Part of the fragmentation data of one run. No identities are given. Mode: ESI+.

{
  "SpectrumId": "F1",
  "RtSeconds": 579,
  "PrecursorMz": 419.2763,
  "m_z": [123.0485,139.0913,149.0232,155.0667,191.0309,193.0813,249.1256,263.1718,273.2169,317.2431,321.1509,329.2010,351.1834,355.2494,360.3279,371.2530,402.2788,410.7084,417.2576,417.3026,417.3797,419.2755],
  "RelativeIntensity": [24.13,20.69,33.98,21.68,26.61,35.47,25.12,23.65,24.13,24.13,21.68,31.03,21.18,27.10,22.17,24.13,29.57,24.13,69.97,34.47,21.68,100.00]
}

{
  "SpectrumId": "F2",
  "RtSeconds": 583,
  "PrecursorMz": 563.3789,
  "m_z": [155.1089,158.9657,179.0717,187.0712,221.9338,226.9523,249.2263,276.1249,282.3132,293.1249,330.1693,388.2432,389.2439,495.2913,502.2966,520.5743,532.3380,560.5035,561.3212,561.3696,561.4228,563.3768],
  "RelativeIntensity": [15.58,47.53,13.94,13.11,13.94,81.40,14.76,13.94,19.68,13.39,13.11,13.39,13.94,17.21,13.66,34.42,17.76,17.48,24.05,39.89,19.68,100.00]
}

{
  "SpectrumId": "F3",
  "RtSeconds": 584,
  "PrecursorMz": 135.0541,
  "m_z": [105.0575,106.0656,119.0660,120.0792,121.0887,121.9011,122.0907],
  "RelativeIntensity": [22.83,100.00,8.70,41.85,54.35,7.61,24.45]
}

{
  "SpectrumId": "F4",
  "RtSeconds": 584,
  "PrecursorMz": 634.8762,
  "m_z": [123.0421,157.0859,226.9529,282.1519,291.2404,292.9310,294.9306,299.3150,337.1866,353.1485,359.2525,362.1744,362.9305,363.2889,371.2568,377.2672,419.2475,420.3077,466.5286,518.4882,631.5018,632.4702],
  "RelativeIntensity": [12.66,11.90,100.00,12.15,11.65,12.92,20.00,12.40,11.90,12.66,13.16,12.92,18.48,12.15,12.92,11.90,12.92,13.16,25.07,15.19,15.70,14.94]
}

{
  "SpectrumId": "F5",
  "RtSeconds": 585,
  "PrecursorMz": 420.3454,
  "m_z": [114.0911,115.0966,122.0582,123.0463,123.0618,134.8775,149.1343,151.0337,171.0607,177.1667,205.1268,215.0527,220.9475,235.1288,237.1149,251.1497,290.3034,297.1596,361.3223,407.3354,418.3035,420.3418],
  "RelativeIntensity": [36.88,20.09,100.00,43.03,20.50,22.13,20.09,20.09,20.09,19.27,19.68,18.85,19.68,40.17,22.13,22.54,20.50,23.37,19.68,23.78,27.05,50.82]
}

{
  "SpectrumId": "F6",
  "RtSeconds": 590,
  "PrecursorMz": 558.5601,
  "m_z": [153.0679,153.1271,158.9637,189.0880,216.9245,223.0943,226.9568,245.9220,262.9262,283.0948,290.2115,333.1947,362.2909,401.3317,433.2870,485.4226,555.4682,556.3458,556.4440,556.4757,556.8124,558.5583],
  "RelativeIntensity": [25.00,24.55,36.12,22.24,37.96,22.24,43.53,22.69,22.24,23.16,25.00,22.69,27.31,23.16,22.69,23.16,27.78,34.73,40.27,42.14,25.92,100.00]
}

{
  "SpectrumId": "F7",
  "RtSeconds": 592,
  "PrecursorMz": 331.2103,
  "m_z": [104.9697,128.0952,128.9549,186.0189,205.0467,247.0625,247.2127,263.1360,273.2626,276.1556,287.1949,314.1942,329.1884,331.2096],
  "RelativeIntensity": [11.23,6.68,21.39,10.69,8.83,7.75,8.02,9.09,7.22,9.89,7.75,8.29,14.44,100.00]
}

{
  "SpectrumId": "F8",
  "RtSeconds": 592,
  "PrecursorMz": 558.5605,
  "m_z": [106.9240,123.0419,123.0903,144.1070,170.1636,176.1424,197.1192,216.9253,219.1315,226.9526,347.2813,357.2211,373.2756,472.1316,501.3971,503.3445,525.3663,555.3513,555.4824,556.4724,556.8123,558.5564],
  "RelativeIntensity": [20.42,19.35,18.27,17.20,17.56,16.84,17.92,21.86,26.87,26.16,17.92,20.42,18.27,18.27,24.37,18.27,27.23,23.65,18.99,33.32,30.10,100.00]
}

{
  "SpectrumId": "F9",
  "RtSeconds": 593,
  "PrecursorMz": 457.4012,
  "m_z": [131.0813,139.1169,155.1061,181.1568,189.0853,192.1077,203.0310,203.0991,210.1135,225.1442,229.1155,276.9268,325.1828,329.1704,336.3347,384.6938,402.2333,415.1689,454.5502,455.3216,455.7816,457.4002],
  "RelativeIntensity": [23.66,22.58,27.42,23.12,22.58,25.27,24.19,23.66,25.27,24.19,25.81,25.27,22.58,22.58,26.88,23.66,23.12,24.19,25.27,44.63,33.33,100.00]
}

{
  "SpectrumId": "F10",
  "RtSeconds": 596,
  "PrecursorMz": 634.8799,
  "m_z": [116.0829,158.9642,226.9520,227.9588,228.2398,294.9395,314.2015,361.2766,362.9308,366.2302,388.3643,403.3127,430.9207,434.4023,474.2923,499.3074,567.3334,631.4967,631.5641,632.4185,632.5247,633.3607],
  "RelativeIntensity": [14.83,23.14,100.00,24.93,15.43,20.47,17.21,21.67,24.04,15.14,15.72,17.81,19.89,15.14,16.92,15.14,17.21,20.18,21.07,18.99,16.32,15.43]
}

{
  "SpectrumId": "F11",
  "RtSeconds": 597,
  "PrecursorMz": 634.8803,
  "m_z": [92.8727,133.0874,175.1298,194.0798,203.0624,226.9511,241.0743,273.1938,295.1660,313.6833,320.8620,342.1784,350.1919,362.9243,364.9555,430.9165,631.4584,631.4683,631.5298,632.4006,632.5054,633.3622],
  "RelativeIntensity": [20.96,22.27,24.45,24.89,20.09,100.00,20.09,31.01,45.85,24.45,22.27,23.14,20.09,77.29,23.58,43.68,26.20,28.83,72.51,26.64,37.99,20.52]
}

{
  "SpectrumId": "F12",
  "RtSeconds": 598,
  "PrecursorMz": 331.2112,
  "m_z": [98.9630,100.0530,120.0816,138.0789,142.0762,151.0701,153.0925,167.8581,173.0942,184.1208,193.1601,218.0427,219.1019,220.9767,255.1360,261.0994,265.1122,272.3158,287.1476,313.0346,329.1526,331.2064],
  "RelativeIntensity": [17.22,15.78,15.78,22.96,19.14,12.44,22.49,21.53,19.62,18.66,19.14,16.27,12.92,22.49,26.32,18.66,16.75,18.66,18.18,11.96,15.31,100.00]
}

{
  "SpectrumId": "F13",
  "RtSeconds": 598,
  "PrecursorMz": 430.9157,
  "m_z": [74.8807,123.1190,158.9638,178.0919,178.1317,205.1179,207.0970,226.0858,226.9519,237.1439,249.1064,252.2481,310.0696,319.1526,343.2154,389.1646,390.3642,391.3755,427.7408,428.2006,429.2326,429.3230],
  "RelativeIntensity": [9.84,9.11,70.12,8.74,10.02,9.84,8.38,9.11,100.00,12.02,8.56,8.38,8.38,9.47,8.56,8.38,13.29,8.74,8.74,9.29,13.84,17.13]
}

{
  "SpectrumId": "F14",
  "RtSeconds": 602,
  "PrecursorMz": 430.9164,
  "m_z": [96.0586,125.1059,137.8477,149.1562,158.9646,161.1023,167.0266,169.0467,175.0746,226.9516,288.1812,289.2092,291.2368,301.1770,328.1367,375.2400,389.3375,397.2162,415.2507,429.2632,429.2964,429.3287],
  "RelativeIntensity": [31.70,33.09,31.70,32.38,100.00,38.73,35.22,38.73,36.61,47.19,38.73,37.32,57.04,34.51,32.38,43.64,39.44,38.02,36.61,76.76,35.93,49.29]
}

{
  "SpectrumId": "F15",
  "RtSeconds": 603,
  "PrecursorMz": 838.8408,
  "m_z": [133.0921,226.9523,243.9414,247.8269,294.9355,297.1905,323.1838,362.1703,362.9249,391.2215,410.2166,430.9118,431.9193,453.0670,466.5463,469.3360,471.3759,482.5729,515.2886,603.4816,630.3575,631.5323],
  "RelativeIntensity": [24.49,86.72,29.08,23.97,36.74,23.97,24.49,24.49,75.49,25.51,24.49,100.00,31.64,23.97,40.82,37.26,24.49,25.51,27.05,26.03,27.05,25.00]
}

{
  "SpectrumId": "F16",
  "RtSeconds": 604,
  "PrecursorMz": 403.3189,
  "m_z": [96.9597,111.0060,127.0364,149.0417,179.1109,195.0596,203.1047,209.0761,215.1574,227.0235,231.0930,246.0967,249.1021,255.1551,275.1246,313.2213,317.2036,319.1367,337.1637,401.2600,401.3047,403.3191],
  "RelativeIntensity": [43.14,45.09,41.19,47.07,48.05,49.02,48.05,41.19,47.07,44.12,45.09,47.07,48.05,44.12,46.07,46.07,42.16,48.05,42.16,81.40,58.84,100.00]
}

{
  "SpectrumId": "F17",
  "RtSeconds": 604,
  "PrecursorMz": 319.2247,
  "m_z": [119.0848,125.0634,164.0813,184.8859,185.1106,197.8856,205.0723,230.1982,253.1054,259.0965,263.1649,302.2308,303.1692,317.1977],
  "RelativeIntensity": [42.11,44.21,37.89,36.84,29.47,26.32,29.47,29.47,9.47,30.52,38.94,47.36,46.31,100.00]
}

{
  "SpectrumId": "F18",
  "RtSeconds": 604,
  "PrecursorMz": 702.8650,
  "m_z": [158.9652,197.1583,221.1454,226.9501,247.1970,249.1189,294.9388,296.8915,297.1350,303.1138,319.0887,362.9259,430.9130,432.3511,466.5294,565.4304,591.3384,699.4872,699.5623,700.4611,700.5377,700.5531],
  "RelativeIntensity": [35.57,14.87,16.61,100.00,16.04,14.87,33.23,17.79,21.00,14.87,15.16,47.80,15.45,17.20,30.91,16.61,17.49,27.12,27.42,43.43,23.90,27.42]
}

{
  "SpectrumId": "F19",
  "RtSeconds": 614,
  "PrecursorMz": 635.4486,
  "m_z": [123.0408,133.0851,158.9624,215.1285,219.1788,222.9339,226.9524,251.1180,251.1590,263.1297,271.1449,283.2591,308.1140,325.0647,362.9264,381.2199,393.2551,408.2434,606.3839,617.3328,633.4319,635.4507],
  "RelativeIntensity": [7.08,7.08,10.17,7.08,7.52,7.23,69.78,10.47,7.52,10.62,9.00,11.51,7.23,7.97,16.52,8.56,8.56,7.67,7.08,7.23,44.24,100.00]
}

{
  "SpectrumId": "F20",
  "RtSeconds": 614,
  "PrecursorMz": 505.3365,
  "m_z": [124.0870,133.0732,158.9646,228.2323,265.2130,291.1161,293.1634,324.3187,379.1631,379.2833,415.3790,437.2221,450.2538,502.3875,502.4049,502.4646,503.2935,503.3081,503.3237,503.4066,503.5328,505.3360],
  "RelativeIntensity": [11.87,11.65,18.26,16.66,12.56,11.87,11.87,17.35,11.65,11.87,15.30,12.10,12.10,15.30,13.93,17.35,34.69,42.70,35.62,38.57,15.30,100.00]
}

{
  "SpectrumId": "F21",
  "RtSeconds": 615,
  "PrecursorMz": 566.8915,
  "m_z": [105.0735,111.1178,123.0444,130.1646,137.0582,158.9645,170.1895,195.0957,226.9504,227.9675,233.1154,282.3135,291.1561,294.9297,409.4019,492.5434,563.3803,564.3782,564.6079,565.3306,565.3465,565.3816],
  "RelativeIntensity": [12.48,10.60,11.85,10.60,15.17,38.67,10.39,10.81,100.00,12.27,16.00,13.51,12.89,11.85,10.60,11.85,14.97,43.04,11.22,16.21,13.51,20.37]
}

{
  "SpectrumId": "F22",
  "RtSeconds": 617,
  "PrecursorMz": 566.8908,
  "m_z": [129.9966,158.9653,178.0973,183.0988,217.0945,226.9501,227.9567,238.1288,240.2682,254.2772,279.1171,282.3134,283.3148,419.3116,464.5269,520.5829,521.5894,563.3870,564.3766,564.5743,565.3331,565.3794],
  "RelativeIntensity": [11.34,60.40,11.76,10.93,10.72,100.00,12.16,10.52,10.52,15.05,11.55,17.93,12.57,13.40,12.16,14.64,13.20,24.74,18.97,12.37,19.38,35.67]
}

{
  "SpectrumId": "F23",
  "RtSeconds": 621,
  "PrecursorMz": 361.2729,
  "m_z": [116.0273,123.0420,158.9666,160.1211,161.0644,164.1276,178.0578,193.0942,195.1156,221.1488,235.1350,251.1908,261.2190,291.2233,293.1625,296.3334,303.1905,305.1969,313.2114,327.1569,359.1828,361.2685],
  "RelativeIntensity": [25.46,25.46,100.00,29.20,31.67,30.44,24.84,34.16,24.22,30.44,29.81,23.61,22.99,24.84,25.46,31.67,23.61,23.61,24.84,26.10,24.84,58.98]
}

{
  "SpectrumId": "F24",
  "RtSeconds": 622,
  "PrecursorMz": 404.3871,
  "m_z": [110.9600,121.0673,123.1169,135.0014,135.0809,151.1167,153.0926,158.9645,209.1108,221.1159,237.1117,263.1328,318.2113,319.2225,331.2023,343.2115,345.2821,359.2215,386.8518,387.2512,388.2458,402.4076],
  "RelativeIntensity": [52.47,64.65,62.22,78.07,58.56,56.13,60.99,56.13,53.66,58.56,56.13,57.33,60.99,69.55,57.33,92.67,53.66,65.89,69.55,90.29,54.90,100.00]
}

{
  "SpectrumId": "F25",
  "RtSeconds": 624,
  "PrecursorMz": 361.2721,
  "m_z": [107.0884,125.1011,135.0367,136.1097,140.0880,158.9659,167.0313,187.1006,193.0798,208.1015,251.1238,259.1315,260.1514,261.1829,275.1310,289.1576,289.2253,293.1541,293.2195,336.3855,343.1898,359.1954],
  "RelativeIntensity": [51.08,56.40,53.19,41.50,40.44,92.58,47.87,46.81,64.87,53.19,48.95,43.63,48.95,39.36,40.44,40.44,55.32,54.27,43.63,44.68,46.81,100.00]
}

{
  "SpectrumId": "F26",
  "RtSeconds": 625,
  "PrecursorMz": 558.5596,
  "m_z": [158.9611,173.0812,207.1411,215.1254,216.9236,237.1194,289.1376,290.1233,405.1685,415.3676,433.3657,489.3357,502.3002,523.2791,525.3527,555.3819,555.4774,556.2799,556.3365,556.4747,556.5320,558.5539],
  "RelativeIntensity": [25.48,15.81,16.77,16.45,26.45,16.77,19.36,16.77,16.45,16.45,16.45,19.68,17.10,21.30,17.74,24.84,35.49,16.45,16.45,20.98,19.04,100.00]
}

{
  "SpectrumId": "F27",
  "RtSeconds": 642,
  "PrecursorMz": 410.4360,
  "m_z": [109.1028,110.9641,133.1079,137.0541,157.0794,158.1577,167.0648,180.0654,181.0894,193.0845,204.1413,251.1933,261.1798,294.0177,315.2286,341.1326,343.2244,350.2733,367.1102,376.2036,380.3184,410.4309],
  "RelativeIntensity": [20.28,21.62,23.43,20.28,23.43,55.42,21.17,19.82,27.47,23.88,23.43,23.43,21.62,22.97,23.88,20.28,24.78,25.22,21.62,20.28,21.17,100.00]
}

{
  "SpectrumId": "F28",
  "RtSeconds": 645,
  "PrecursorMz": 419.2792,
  "m_z": [111.0418,123.0396,127.0388,187.0706,215.0322,221.1219,260.1069,263.1551,265.1083,292.7601,294.9767,321.2435,359.1689,359.2584,361.1707,401.2403,401.3032,415.2949,417.2542,417.2918,417.3705,419.2765],
  "RelativeIntensity": [9.20,11.60,9.40,9.40,9.00,9.00,9.00,9.20,10.00,9.20,8.80,18.60,9.00,13.40,9.60,8.80,21.00,9.40,35.01,19.20,16.60,100.00]
}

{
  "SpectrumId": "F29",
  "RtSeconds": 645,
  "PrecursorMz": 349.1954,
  "m_z": [100.0153,123.0418,123.1147,137.1032,151.1510,179.1374,193.0801,201.1581,211.0957,219.0550,224.1122,237.1165,247.1323,249.1066,249.1474,251.1306,279.1439,289.2089,291.2399,293.2064,333.2177,347.2114],
  "RelativeIntensity": [52.88,50.58,58.61,70.12,48.27,49.42,55.15,64.36,49.42,59.76,54.03,55.15,49.42,48.27,50.58,48.27,51.73,55.15,100.00,96.55,52.88,77.03]
}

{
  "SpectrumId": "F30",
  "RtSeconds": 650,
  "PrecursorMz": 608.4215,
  "m_z": [127.1509,139.1522,163.0835,260.1902,273.2001,276.2450,297.1763,308.9982,311.1571,325.2726,449.2827,576.3776,605.1588,605.3068,605.3898,606.3342,606.3788,606.5236,606.6136,606.6550,606.8771,608.4196],
  "RelativeIntensity": [10.11,10.32,10.97,20.64,13.77,10.97,10.97,10.75,9.89,11.61,9.89,10.75,12.04,10.32,9.89,10.32,15.92,15.70,32.69,14.62,13.77,100.00]
}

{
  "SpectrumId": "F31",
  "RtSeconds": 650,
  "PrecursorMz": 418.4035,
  "m_z": [146.9835,179.1266,189.1674,206.1197,219.0637,241.1760,251.1342,257.2290,263.1716,277.1819,331.2585,333.1703,333.2030,344.2318,346.2288,356.2340,357.2752,359.2574,361.1704,361.2115,361.2347,371.2328],
  "RelativeIntensity": [48.46,68.04,53.60,61.85,52.59,57.73,47.45,58.78,49.51,57.73,49.51,57.73,52.59,53.60,51.54,51.54,52.59,100.00,48.46,51.54,68.04,48.46]
}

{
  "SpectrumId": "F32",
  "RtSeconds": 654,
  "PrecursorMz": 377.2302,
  "m_z": [107.0474,134.0973,171.0944,194.0853,195.1015,207.1412,224.1003,235.1241,250.7301,289.2123,291.1685,293.1587,306.8958,314.2439,315.1513,315.2608,319.1625,329.3633,330.9110,375.1980,375.2374,375.3167],
  "RelativeIntensity": [41.52,37.30,37.30,40.69,45.75,38.13,57.61,73.74,48.30,71.21,38.13,38.13,41.52,38.13,47.44,56.78,39.83,38.13,48.30,58.48,100.00,41.52]
}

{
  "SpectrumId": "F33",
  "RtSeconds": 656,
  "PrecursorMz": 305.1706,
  "m_z": [116.0852,121.0982,137.0614,165.0673,187.1176,188.1481,227.1050,235.1229,247.1663,251.1309,303.1561,303.1801],
  "RelativeIntensity": [79.97,72.71,58.15,9.09,100.00,94.53,74.55,67.24,94.53,49.08,90.90,76.34]
}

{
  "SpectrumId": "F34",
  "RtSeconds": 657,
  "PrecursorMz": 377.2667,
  "m_z": [107.9698,109.0978,167.0727,177.0841,193.0773,200.1065,206.1626,263.1596,267.1189,277.1290,277.2151,287.0905,289.1817,309.1592,310.1679,317.1400,319.1938,359.2491,360.2540,375.1771,375.2419,375.3011],
  "RelativeIntensity": [25.63,26.25,23.75,28.76,27.49,25.63,30.00,46.24,35.01,28.76,25.00,24.38,25.00,27.49,26.25,26.88,34.38,30.00,25.00,27.49,100.00,34.38]
}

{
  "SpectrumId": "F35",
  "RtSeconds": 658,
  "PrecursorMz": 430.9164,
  "m_z": [104.1027,109.1020,123.0771,141.9743,158.9628,162.0508,165.0006,226.9518,227.9576,311.2942,326.0450,362.2390,363.2155,371.2004,373.3003,375.2974,385.2670,428.2322,428.3298,429.2538,429.3016,429.3852],
  "RelativeIntensity": [9.30,9.11,8.92,9.67,100.00,14.50,10.60,94.63,13.57,13.57,9.30,15.05,12.08,15.61,14.31,10.41,10.78,9.30,9.11,18.03,33.28,11.15]
}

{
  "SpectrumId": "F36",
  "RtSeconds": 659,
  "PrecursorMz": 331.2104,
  "m_z": [111.0795,122.0943,159.0423,160.1134,169.9690,188.0796,211.0986,221.1160,225.8048,231.0538,235.1011,252.7828,267.7504,273.1608,277.0633,315.1230,315.1618,316.1944,329.1357,329.2026,329.2296,331.2076],
  "RelativeIntensity": [9.73,10.14,5.18,7.45,7.04,9.31,6.62,5.80,9.94,6.00,7.04,6.21,7.04,7.04,6.42,6.83,5.80,8.70,9.52,6.62,5.18,100.00]
}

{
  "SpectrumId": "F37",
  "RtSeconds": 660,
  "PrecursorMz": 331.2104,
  "m_z": [109.1061,111.0480,123.0462,127.0746,133.1080,135.1155,140.0693,148.1102,163.8368,169.1008,177.0126,213.1130,219.0932,261.1317,268.2684,273.1377,273.1837,285.1446,329.1895,331.2079],
  "RelativeIntensity": [13.09,9.61,7.98,8.39,12.27,8.39,7.77,8.80,1.64,7.98,7.98,6.75,4.09,9.20,8.18,7.36,8.59,7.36,14.51,100.00]
}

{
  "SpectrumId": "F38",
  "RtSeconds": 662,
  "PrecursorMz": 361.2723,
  "m_z": [111.0859,121.0630,133.0760,153.0952,158.9616,179.1471,191.0612,203.1079,227.0328,249.1099,276.1593,277.1723,301.1804,306.2095,308.1246,317.1580,319.1532,321.1581,335.1463,345.1783,359.2612,361.2672],
  "RelativeIntensity": [47.92,59.38,47.92,53.12,87.50,100.00,56.25,50.00,50.00,51.03,51.03,46.88,58.35,45.83,46.88,50.00,44.80,43.75,46.88,44.80,67.72,76.03]
}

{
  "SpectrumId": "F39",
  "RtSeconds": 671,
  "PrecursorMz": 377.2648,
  "m_z": [104.9938,121.1020,147.0484,155.0637,163.0756,167.0312,173.0178,195.1010,223.1027,226.9451,245.1543,264.1631,277.2079,305.1716,309.1341,317.1766,319.1877,323.2256,343.2275,374.2177,375.2366,377.2668],
  "RelativeIntensity": [47.83,52.17,51.09,46.74,91.31,46.74,53.26,58.72,52.17,46.74,54.38,51.09,52.17,47.83,71.76,100.00,57.64,51.09,56.55,52.17,85.91,58.72]
}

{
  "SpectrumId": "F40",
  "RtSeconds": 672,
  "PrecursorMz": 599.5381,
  "m_z": [123.0394,158.9592,159.0647,193.0826,203.1783,226.9546,239.1493,254.2768,268.2958,273.1801,282.3125,342.2145,353.0387,492.5501,539.4965,563.3389,596.3688,596.4187,597.3492,597.4642,597.5950,599.5359],
  "RelativeIntensity": [21.56,18.60,13.75,20.21,15.64,45.02,14.01,14.55,22.38,18.60,15.91,13.75,14.01,22.11,14.01,13.75,14.55,14.55,17.79,28.30,20.75,100.00]
}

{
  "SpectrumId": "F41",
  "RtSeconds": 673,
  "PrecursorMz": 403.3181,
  "m_z": [116.9142,141.0864,193.1160,249.1159,275.1577,277.1786,283.2656,285.1109,289.1681,291.1243,308.2430,313.1967,331.2172,333.1994,343.1987,345.1699,347.1843,385.2757,389.2354,401.2373,401.2948,403.3148],
  "RelativeIntensity": [16.60,16.98,20.67,16.60,22.51,15.50,16.98,16.98,19.19,15.12,16.98,16.24,41.70,17.71,15.50,15.50,16.24,17.35,16.24,16.60,26.56,100.00]
}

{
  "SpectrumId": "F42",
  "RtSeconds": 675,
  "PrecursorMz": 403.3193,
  "m_z": [107.0578,132.9889,155.0693,190.0749,251.1183,255.1543,255.1779,285.2560,290.2256,313.3537,334.2544,334.6548,335.2339,345.2015,345.2303,347.1808,347.1907,347.2574,387.2557,401.2664,401.2973,403.3199],
  "RelativeIntensity": [21.85,21.36,21.36,21.36,21.36,21.36,22.81,21.36,24.27,25.24,22.33,22.81,22.81,22.81,31.08,38.84,28.15,33.50,32.52,37.38,29.13,100.00]
}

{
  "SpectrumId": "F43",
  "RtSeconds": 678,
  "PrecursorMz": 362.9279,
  "m_z": [123.0423,158.9648,179.0687,179.1060,207.1039,209.1115,214.2426,226.9537,228.9989,249.1824,264.1291,275.2346,291.1223,293.1807,294.1794,305.1734,318.1485,356.3915,360.2497,361.1703,361.2303,361.2724],
  "RelativeIntensity": [34.50,39.26,8.81,9.54,10.09,10.09,10.09,10.09,9.72,9.54,9.72,9.17,9.91,9.72,9.36,12.11,9.36,9.91,12.48,16.88,40.55,100.00]
}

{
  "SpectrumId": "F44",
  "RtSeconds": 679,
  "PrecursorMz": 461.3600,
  "m_z": [139.0728,149.0909,158.9675,205.0816,261.0715,273.1814,295.1394,337.1611,347.2641,347.8875,349.1954,349.2809,373.2924,389.2997,394.1962,443.3528,459.2569,459.2947,459.3405,459.3787,459.4558,461.3586],
  "RelativeIntensity": [30.06,27.34,27.34,28.42,27.88,28.96,30.60,28.96,41.55,30.60,27.88,28.96,27.88,34.98,29.52,81.42,48.11,41.55,79.26,77.09,37.71,100.00]
}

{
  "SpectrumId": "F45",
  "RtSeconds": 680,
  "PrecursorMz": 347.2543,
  "m_z": [80.9156,108.8801,123.0471,125.1530,150.0964,193.0864,195.0606,207.1077,209.1549,217.0985,231.0155,243.1346,247.1169,251.1190,257.1409,273.1725,275.1590,279.1483,289.2202,290.1857,291.1562,329.1805],
  "RelativeIntensity": [61.26,47.49,93.75,54.97,41.25,71.24,59.99,44.99,42.48,63.73,58.75,48.73,68.74,44.99,43.75,57.48,46.26,46.26,61.26,46.26,100.00,68.74]
}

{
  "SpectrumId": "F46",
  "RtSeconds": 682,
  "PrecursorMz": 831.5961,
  "m_z": [122.0393,158.0924,172.1642,174.0751,183.0315,226.9529,242.9225,265.1967,352.8945,362.9285,411.4330,416.3824,417.3008,420.8891,495.0868,559.2997,686.4487,828.5156,828.7104,828.7827,829.6492,829.6896],
  "RelativeIntensity": [51.04,51.04,52.07,62.50,52.07,100.00,54.15,54.15,68.72,64.57,82.26,83.30,55.19,69.76,64.57,58.30,76.04,81.22,62.50,63.54,81.22,71.84]
}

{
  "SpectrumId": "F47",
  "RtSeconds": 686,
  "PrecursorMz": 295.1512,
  "m_z": [82.0201,97.0658,115.0582,123.0410,158.9647,161.0164,161.1402,163.1144,165.1440,179.0737,185.1245,214.1257,230.1535,232.1658,235.1259,237.1046,251.1561,252.1601,256.1389,274.0797,293.3329,295.1526],
  "RelativeIntensity": [100.00,59.33,71.19,77.98,62.70,71.19,67.77,69.48,67.77,79.64,49.15,49.15,61.04,55.91,52.54,40.67,59.33,71.19,62.70,61.04,45.75,86.43]
}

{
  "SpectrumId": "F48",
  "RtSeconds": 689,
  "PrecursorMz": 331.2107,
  "m_z": [111.0482,121.9670,123.0775,131.0110,131.0452,132.9912,137.0987,147.0345,176.0399,182.0880,195.0962,212.2340,217.0833,236.7799,240.2687,261.1451,275.1022,277.1726,315.1624,329.1977,329.2302,331.2102],
  "RelativeIntensity": [7.01,7.64,8.92,7.43,8.07,10.61,9.55,7.86,11.46,7.86,7.22,7.01,7.22,12.52,15.28,6.79,7.64,7.64,6.79,11.89,7.43,100.00]
}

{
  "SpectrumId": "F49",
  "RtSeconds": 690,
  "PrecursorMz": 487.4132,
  "m_z": [130.9312,131.0884,140.9543,158.9623,249.1432,261.1414,275.1781,277.1428,278.1775,279.1942,303.2289,324.3653,354.1702,359.3580,360.2640,383.2545,419.2351,427.2451,453.2834,472.3274,485.3983,487.4111],
  "RelativeIntensity": [24.63,23.16,28.56,22.66,26.10,29.05,24.63,24.13,24.13,33.01,22.66,34.47,23.16,22.66,23.65,23.65,26.10,25.12,25.12,24.13,57.13,100.00]
}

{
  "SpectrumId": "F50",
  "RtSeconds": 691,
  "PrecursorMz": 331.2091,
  "m_z": [123.0816,125.0591,143.1150,174.1277,177.0922,183.1017,191.0639,210.0878,229.1218,240.2592,252.7703,259.1513,263.1266,263.1492,273.1709,286.1405,329.1323,329.1918,331.2106],
  "RelativeIntensity": [9.25,12.89,11.19,10.95,7.06,7.79,8.27,7.54,7.79,9.25,5.35,8.03,8.51,5.35,6.08,12.89,6.81,10.71,100.00]
}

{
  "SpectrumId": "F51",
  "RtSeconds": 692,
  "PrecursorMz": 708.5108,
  "m_z": [109.0688,226.9505,276.1692,300.8937,333.1670,362.9229,369.0850,371.2332,376.2058,436.8744,495.2572,551.3217,552.3271,590.7200,607.3920,608.3972,609.4040,663.4523,664.4520,665.4633,669.4778,705.5233],
  "RelativeIntensity": [25.22,40.87,23.47,22.61,21.74,21.74,22.17,23.91,29.13,21.30,37.82,30.00,33.03,26.51,86.08,57.37,24.78,100.00,54.35,33.03,20.87,23.05]
}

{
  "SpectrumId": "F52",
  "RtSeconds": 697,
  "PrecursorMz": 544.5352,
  "m_z": [115.0736,158.9695,193.0922,206.1266,209.1236,239.0864,270.1378,298.9305,328.1886,333.2904,377.2375,457.4494,458.3800,458.4439,498.9855,527.4424,541.4203,541.4780,541.8352,542.2869,542.3391,542.4883],
  "RelativeIntensity": [51.48,56.43,51.48,55.43,54.43,52.48,53.48,50.48,51.48,73.24,63.33,60.38,56.43,73.24,52.48,71.29,57.43,57.43,60.38,52.48,100.00,85.14]
}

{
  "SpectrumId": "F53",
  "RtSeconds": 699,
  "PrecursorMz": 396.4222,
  "m_z": [93.0188,97.1053,109.1045,110.1005,123.1174,130.1206,139.0425,169.0861,201.1674,203.0263,203.1001,208.1085,263.1248,268.1229,284.2924,288.9664,301.1779,309.3322,338.1931,351.1809,394.3026,396.4210],
  "RelativeIntensity": [25.63,26.25,26.25,25.00,25.00,31.88,33.74,28.12,32.50,26.25,27.49,35.62,26.88,25.00,43.75,38.13,25.00,28.76,25.63,25.63,26.25,100.00]
}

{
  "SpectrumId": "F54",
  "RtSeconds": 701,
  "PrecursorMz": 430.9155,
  "m_z": [90.9767,149.1393,158.9655,159.9676,191.1109,207.1081,209.1199,221.1147,225.0850,226.9500,261.1452,298.1350,313.1904,345.2822,359.1128,373.2126,375.2455,387.2324,387.2731,429.2232,429.2480,429.3344],
  "RelativeIntensity": [20.74,18.07,100.00,26.76,18.40,18.73,18.07,17.39,16.73,24.09,18.07,17.06,16.73,20.08,17.06,17.06,26.09,19.73,17.39,35.44,20.74,19.73]
}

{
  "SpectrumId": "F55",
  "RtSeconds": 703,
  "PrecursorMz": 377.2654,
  "m_z": [123.0769,126.0824,135.0783,167.0724,188.0765,191.1046,207.0691,215.1397,223.0880,233.1192,241.0428,267.0989,276.1685,307.2021,308.2041,309.1622,310.1744,317.1359,317.1813,319.1936,348.2046,375.2479],
  "RelativeIntensity": [20.84,22.91,20.31,20.84,20.84,21.88,26.56,25.51,28.12,21.35,21.35,23.44,21.88,20.84,20.84,21.88,27.61,22.40,28.64,25.51,20.84,100.00]
}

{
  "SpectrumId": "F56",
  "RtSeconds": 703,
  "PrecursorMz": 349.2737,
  "m_z": [108.0875,115.0621,123.0416,123.0828,124.0880,125.0938,135.0822,145.0977,150.0613,161.1472,164.9236,177.1209,179.1460,190.9809,192.1516,207.1006,233.1546,246.1620,279.1200,289.2184,293.2048,347.2035],
  "RelativeIntensity": [56.99,59.29,53.50,97.70,67.43,66.28,55.84,52.35,86.06,54.65,53.50,52.35,100.00,60.49,52.35,51.15,47.70,48.85,51.15,48.85,67.43,66.28]
}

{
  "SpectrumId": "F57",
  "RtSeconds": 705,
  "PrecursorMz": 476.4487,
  "m_z": [116.0552,123.1214,158.9646,172.1158,199.0664,223.0896,224.1614,235.1349,343.2188,346.1701,393.3028,408.2598,417.2958,419.3081,429.3444,439.0821,473.3198,473.3884,473.8119,474.3639,474.3989,476.4463],
  "RelativeIntensity": [3.98,3.98,4.14,10.44,3.98,4.64,7.46,4.56,4.72,4.39,4.06,4.31,5.63,4.14,5.14,4.56,4.31,5.88,4.23,5.47,6.30,100.00]
}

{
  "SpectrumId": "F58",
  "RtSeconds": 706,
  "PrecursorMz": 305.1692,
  "m_z": [147.1233,154.8413,160.1085,178.9884,193.0803,212.2397,232.1839,260.1328,274.1851,303.1143,303.1421],
  "RelativeIntensity": [62.76,13.95,58.11,55.81,48.81,69.72,76.72,90.70,100.00,90.70,83.71]
}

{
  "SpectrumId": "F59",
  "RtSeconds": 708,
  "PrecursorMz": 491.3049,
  "m_z": [123.0422,158.9679,233.1200,240.2587,242.2801,251.1261,252.1279,290.1469,319.2286,321.2039,346.2471,359.2475,375.3047,417.2598,431.3266,472.2395,488.3809,488.4774,489.3078,489.3885,489.4680,491.2984],
  "RelativeIntensity": [50.00,37.82,34.60,32.05,41.67,45.52,44.23,33.33,48.70,33.33,35.90,57.70,33.33,33.97,39.10,33.33,66.65,44.23,91.67,83.35,42.93,100.00]
}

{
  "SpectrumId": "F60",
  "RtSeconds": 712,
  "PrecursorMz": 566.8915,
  "m_z": [147.0076,158.9627,173.1283,181.0523,226.2627,226.9519,227.9548,231.0204,251.1234,256.2690,282.3138,284.2933,435.2985,454.4892,499.2941,538.7576,563.3869,564.3851,564.6056,564.6373,565.3354,565.3779],
  "RelativeIntensity": [7.76,41.19,7.76,8.21,7.76,100.00,18.21,7.61,11.79,13.28,17.76,7.61,8.65,13.13,7.76,7.61,15.37,24.18,22.99,12.68,15.97,21.19]
}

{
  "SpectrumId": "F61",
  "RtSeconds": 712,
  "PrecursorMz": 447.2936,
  "m_z": [123.9419,138.0953,151.1557,189.0962,205.0837,226.9468,239.1003,251.0905,263.2069,275.1675,293.1312,307.1187,357.2173,357.2531,375.3164,399.2392,401.3014,445.2090,445.2785,445.3296,445.3571,447.2922],
  "RelativeIntensity": [5.43,5.65,5.43,5.54,7.65,8.98,6.76,5.54,5.65,8.98,5.87,5.54,5.54,6.87,5.99,6.10,8.20,5.65,21.07,22.51,21.18,100.00]
}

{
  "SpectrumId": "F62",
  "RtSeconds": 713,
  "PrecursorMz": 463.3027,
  "m_z": [111.1129,123.0438,165.0923,235.1262,237.1866,271.0984,286.1465,291.2121,309.1689,315.1895,319.2234,343.1982,389.2531,395.1629,401.2291,403.2868,404.2932,443.3478,461.2808,461.3228,461.3501,463.3004],
  "RelativeIntensity": [12.94,13.20,12.44,19.29,13.45,14.21,12.18,12.18,16.25,12.18,12.18,13.20,16.49,16.49,12.94,13.45,21.83,21.07,60.64,36.79,43.65,100.00]
}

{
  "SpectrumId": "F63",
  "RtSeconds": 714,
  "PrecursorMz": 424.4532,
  "m_z": [97.1067,121.0602,123.0444,123.1160,137.1355,165.0874,172.1688,177.0891,189.0522,193.0836,200.2026,203.0790,205.1262,221.1167,251.1261,251.1616,253.1475,273.1570,293.1615,309.1657,383.1763,422.6637],
  "RelativeIntensity": [52.04,45.92,44.88,47.96,53.06,54.08,98.94,75.49,54.08,55.10,47.96,53.06,59.18,48.98,100.00,53.06,48.98,56.12,80.59,46.94,46.94,48.98]
}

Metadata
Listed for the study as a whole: Acropora, Porites
MS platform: maXis
Extract: 70% methanol
Method: maXis qTOF positive mode
Material: coral or algae tissue disc
Transect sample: B
Setting: Malden island
Dataset: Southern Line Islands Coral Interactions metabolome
